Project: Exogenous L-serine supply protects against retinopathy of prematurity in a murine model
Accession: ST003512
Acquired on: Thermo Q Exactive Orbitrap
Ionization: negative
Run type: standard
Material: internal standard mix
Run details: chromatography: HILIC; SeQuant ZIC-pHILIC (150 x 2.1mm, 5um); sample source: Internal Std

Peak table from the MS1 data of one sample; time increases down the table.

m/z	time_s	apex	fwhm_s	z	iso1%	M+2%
96.9208	530	8.7e3	7	-	-	-
160.8407	530	7.2e3	8	-	-	-
208.9874	532	7.2e3	11	-	-	-
230.9155	533	1.7e4	14	-	-	-
366.8853	533	1.0e4	18	-	-	-
328.9579	533	1.0e4	18	-	-	-
232.9126	533	7.9e3	12	-	-	-
290.9048	533	7.0e3	16	-	-	-
188.0928	534	7.0e3	19	-	-	-
147.0299	541	1.0e4	28	-	-	-
216.9206	541	8.5e3	11	-	-	-
154.0607	541	7.9e3	25	-	-	-
149.0536	541	7.4e3	20	-	-	-
107.0155	541	7.0e3	15	-	-	-
282.0834	547	1.3e4	15	-	-	-
332.8831	547	8.8e3	46	-	-	-
78.3647	547	8.0e3	82	-	-	-
269.1147	548	6.9e3	66	-	-	-
178.9616	548	6.5e3	14	-	-	-
94.9629	550	3.2e4	8	-	-	-
216.8292	550	2.1e4	47	-	-	-
106.0204	550	1.7e4	36	-	-	-
172.9162	550	1.5e4	17	-	-	-
172.9987	550	1.4e4	14	-	-	-
76.9568	550	9.2e3	72	-	-	-
84.4581	551	7.4e3	17	-	-	-
89.0133	555	2.3e4	7	-	-	-
155.0350	555	1.5e4	7	-	-	-
115.0288	555	1.2e4	8	-	-	-
216.9205	555	1.2e4	17	-	-	-
172.0504	555	9.0e3	8	-	-	-
188.0816	555	7.3e3	20	-	-	-
232.0829	555	7.0e3	28	-	-	-
123.0187	555	6.6e3	17	-	-	-
220.0828	555	6.5e3	29	-	-	-
215.0675	555	6.2e3	11	-	-	-
238.0835	555	6.2e3	18	-	-	-
185.0456	555	6.1e3	35	-	-	-
120.0190	557	3.8e4	93	-	-	-
106.0593	557	2.5e4	21	-	-	-
201.0770	557	1.6e4	20	-	-	-
173.0456	557	1.4e4	11	-	-	-
188.0929	557	1.1e4	21	-	-	-
182.0459	557	1.0e4	8	-	-	-
147.0300	557	9.7e3	8	-	-	-
197.0820	557	8.6e3	22	-	-	-
227.0346	557	7.5e3	64	-	-	-
131.0430	557	6.4e3	13	-	-	-
146.0459	557	6.2e3	36	-	-	-
313.1745	558	7.8e3	53	-	-	-
94.9959	559	3.7e4	19	-	-	-
172.9973	559	1.8e4	22	-	-	-
76.9809	559	1.0e4	50	-	-	-
228.9308	562	1.3e4	52	-	-	-
178.9327	562	6.3e3	49	-	-	-
95.9749	564	2.2e4	10	-	-	-
136.8618	564	1.5e4	7	-	-	-
216.9205	564	1.1e4	8	-	-	-
162.9587	565	2.1e4	57	-	-	-
353.2148	566	7.5e3	39	-	-	-
327.1900	568	7.3e3	37	-	-	-
84.4580	568	6.3e3	26	-	-	-
136.8619	569	2.2e4	8	-	-	-
216.9206	569	1.0e4	18	-	-	-
72.9919	569	9.4e3	19	-	-	-
256.9134	569	9.2e3	46	-	-	-
205.8314	571	4.0e4	148	-	-	-
154.9807	571	1.0e4	40	-	-	-
175.9530	571	7.2e3	39	-	-	-
116.9583	572	1.5e4	87	-	-	-
222.9138	572	8.8e3	37	-	-	-
78.3643	573	6.5e3	54	-	-	-
370.8679	575	1.5e4	47	-	-	-
114.9005	575	1.1e4	59	-	-	-
244.9048	575	1.0e4	50	-	-	-
156.9537	576	2.1e4	56	-	-	-
358.8794	576	7.9e3	46	-	-	-
354.8650	577	6.9e3	24	-	-	-
294.7643	577	6.8e3	49	-	-	-
188.9381	579	2.2e4	54	-	-	-
179.0548	579	8.6e3	11	-	-	-
300.9033	579	8.3e3	36	-	-	-
323.1677	579	6.7e3	38	-	-	-
166.9561	579	6.4e3	46	-	-	-
270.8797	579	6.4e3	53	-	-	-
172.9163	580	1.8e4	15	-	-	-
207.8288	580	1.4e4	147	-	-	-
250.9053	580	1.1e4	54	-	-	-
312.8980	580	1.0e4	36	-	-	-
157.9878	580	7.2e3	54	-	-	-
204.9121	582	2.0e4	54	-	-	-
106.0599	582	1.7e4	24	-	-	-
294.8872	582	1.2e4	49	-	-	-
94.9629	583	3.2e4	22	-	-	-
149.0456	583	2.9e4	29	-	-	-
117.0193	583	1.6e4	17	-	-	-
173.0457	583	1.5e4	10	-	-	-
118.9926	583	1.2e4	22	-	-	-
143.0350	583	1.0e4	21	-	-	-
242.1037	583	9.3e3	37	-	-	-
